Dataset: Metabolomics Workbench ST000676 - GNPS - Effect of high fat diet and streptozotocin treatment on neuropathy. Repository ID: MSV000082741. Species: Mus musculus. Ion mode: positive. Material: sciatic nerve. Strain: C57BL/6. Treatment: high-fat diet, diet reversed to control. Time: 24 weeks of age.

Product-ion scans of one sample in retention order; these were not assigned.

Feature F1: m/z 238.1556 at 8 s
84.0792 54%
87.0439 18%
98.9707 19%
127.0814 24%
137.0592 23%
155.0759 40%
165.0843 25%
196.1344 32%
196.9157 49%
197.1144 31%
203.0822 31%
220.1266 23%
221.1052 21%
221.1446 100%

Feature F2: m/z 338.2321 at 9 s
59.0621 100%
60.0647 16%
60.0824 18%
127.0828 4%
148.8964 5%
149.0218 12%
234.9309 3%
256.9615 7%
278.9562 4%
279.0926 5%
279.1537 8%
280.0971 12%
303.1729 3%
303.2933 5%

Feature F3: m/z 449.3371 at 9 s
59.0634 33%
88.1114 5%
128.9476 3%
282.9426 4%
283.0203 2%
284.9940 7%
322.9423 4%
325.0288 4%
368.3408 5%
386.3518 3%
389.0267 5%
404.9376 2%
414.3546 3%
449.3430 100%

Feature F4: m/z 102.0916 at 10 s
60.0453 100%
60.0814 19%
102.0887 85%

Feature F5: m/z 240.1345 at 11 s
84.0824 5%
85.0414 19%
98.9755 10%
127.0866 43%
138.9656 6%
149.0222 4%
158.0099 14%
164.0770 6%
180.9785 20%
195.1225 7%
198.0888 7%
199.0350 4%
223.1092 6%
240.1342 100%

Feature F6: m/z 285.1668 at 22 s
71.0365 32%
73.0328 8%
88.0618 25%
90.0597 7%
142.0823 8%
152.0530 9%
153.0352 23%
153.0532 9%
156.0720 10%
177.0380 73%
179.0341 100%
201.1162 7%
243.1265 6%
267.1031 10%

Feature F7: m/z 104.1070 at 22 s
58.0663 38%
59.0749 3%
60.0819 49%
104.1050 100%

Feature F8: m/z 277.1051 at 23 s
112.8957 51%
136.9392 3%
277.1041 100%

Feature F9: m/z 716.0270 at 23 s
112.8950 49%
114.8936 31%
136.9400 51%
234.9197 43%
268.8270 23%
292.8777 100%
294.8764 56%
308.8475 23%
356.0466 28%
490.8313 24%
542.7089 27%
617.8683 36%
617.9985 27%
633.9882 22%

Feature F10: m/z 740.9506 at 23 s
112.8955 35%
136.9400 47%
234.9194 52%
270.8310 38%
292.8756 100%
294.8753 59%
296.8701 30%
308.8471 31%
310.8438 33%
316.9214 50%
542.7135 45%
544.7095 56%
560.6947 43%
642.6669 33%

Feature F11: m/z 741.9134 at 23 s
112.8955 47%
136.9399 63%
234.9161 58%
268.8350 31%
270.8288 29%
292.8764 100%
294.8738 74%
308.8521 46%
310.8489 33%
316.9209 47%
332.8905 42%
545.9131 55%
643.6851 29%
741.9161 40%

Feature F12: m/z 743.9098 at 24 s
112.8947 29%
136.9388 38%
218.9430 26%
234.9162 41%
268.8314 23%
292.8766 93%
293.8779 24%
294.8739 29%
308.8506 39%
316.9181 37%
332.8938 40%
563.7622 23%
563.9235 38%
743.9108 100%

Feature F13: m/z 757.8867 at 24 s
112.8962 46%
136.9385 57%
234.9174 88%
292.8790 100%
294.8730 86%
308.8472 55%
310.8490 46%
316.9214 58%
332.8995 83%
334.8960 51%
381.9202 37%
561.9014 65%
659.8687 60%
757.8892 43%

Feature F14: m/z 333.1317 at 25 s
136.9402 100%
234.9177 58%
333.1356 36%

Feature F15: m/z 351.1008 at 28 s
59.0604 2%
112.8965 4%
186.9928 2%
252.9159 3%
253.0327 2%
253.0965 3%
253.1120 4%
260.1412 2%
268.8289 4%
291.0703 3%
292.1976 4%
316.2018 2%
334.2122 17%
351.0995 100%

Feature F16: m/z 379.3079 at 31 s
88.1121 26%
136.9388 1%
138.9382 1%
281.1117 1%
292.2013 3%
294.9240 1%
296.9396 2%
297.1292 1%
304.2026 10%
334.9199 1%
344.2327 8%
362.1234 12%
362.2424 10%
379.3045 100%

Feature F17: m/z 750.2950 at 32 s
364.1195 100%
425.1353 27%
750.2942 25%

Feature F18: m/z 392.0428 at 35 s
149.0236 19%
150.0288 12%
168.0322 4%
279.1597 8%
309.1593 6%
309.9002 5%
318.3006 23%
319.1960 8%
357.1971 4%
374.2371 16%
374.2800 12%
375.1618 6%
375.2489 70%
376.2597 100%

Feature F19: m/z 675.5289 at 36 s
140.1419 2%
300.2779 30%
376.2583 15%
437.1998 1%
460.4135 11%
486.4279 3%
487.9044 52%
488.4175 2%
599.5505 22%
675.5315 100%

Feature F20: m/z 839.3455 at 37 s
88.1132 2%
425.1366 36%
453.1696 100%
463.3662 52%
464.3690 58%
839.3417 23%

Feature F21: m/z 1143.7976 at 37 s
376.2608 57%
393.2875 100%
751.5167 33%
768.5418 85%
1143.8000 24%

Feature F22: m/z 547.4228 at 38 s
172.1681 18%
172.2048 4%
376.2588 100%
547.4254 68%

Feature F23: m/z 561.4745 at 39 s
147.1093 1%
175.1180 1%
186.1843 2%
186.2198 13%
302.1851 1%
376.2597 33%
561.4723 100%

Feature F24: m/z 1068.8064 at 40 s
318.3003 100%
693.5556 66%
1068.8010 36%

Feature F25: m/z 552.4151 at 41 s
89.0596 2%
133.0854 4%
135.1161 7%
177.1125 2%
177.1407 3%
191.1784 6%
195.1220 10%
239.1487 11%
283.1764 5%
327.1958 5%
453.1653 7%
454.1725 53%
535.3853 2%
552.4105 100%

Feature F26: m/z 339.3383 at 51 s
58.0679 5%
121.0644 1%
140.1431 13%
147.0793 1%
149.0614 1%
149.0936 1%
158.9973 1%
161.0955 1%
175.1090 1%
256.9640 2%
281.2179 1%
304.2345 2%
321.2461 2%
339.3368 100%

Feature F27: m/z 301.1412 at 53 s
58.0674 20%
59.0712 2%
140.1428 15%
141.1471 6%
209.1506 4%
210.1532 3%
235.1656 6%
236.1712 4%
240.2314 10%
259.1720 1%
261.1833 1%
264.2358 5%
275.1963 2%
301.1408 100%

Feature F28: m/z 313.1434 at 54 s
91.0540 63%
121.0291 10%
121.0982 3%
149.0233 100%
149.0576 16%
155.1092 3%
202.1567 3%
205.0860 28%
239.0668 6%
239.2388 4%
295.2320 8%
296.2344 14%
296.2559 4%
313.1472 66%

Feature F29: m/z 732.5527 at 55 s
117.0913 3%
175.1305 3%
233.1720 3%
284.2408 2%
318.3095 3%
357.3284 54%
453.1795 6%
454.1781 5%
460.4060 2%
675.3557 6%
715.5083 2%
715.5432 5%
730.2205 1%
732.5539 100%

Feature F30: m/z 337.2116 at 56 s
59.0627 100%
135.0832 3%
159.0782 3%
187.0739 4%
215.1047 5%
254.1875 3%
263.1254 2%
277.1918 5%
279.0944 8%
302.2157 2%
319.2569 5%
320.1966 3%
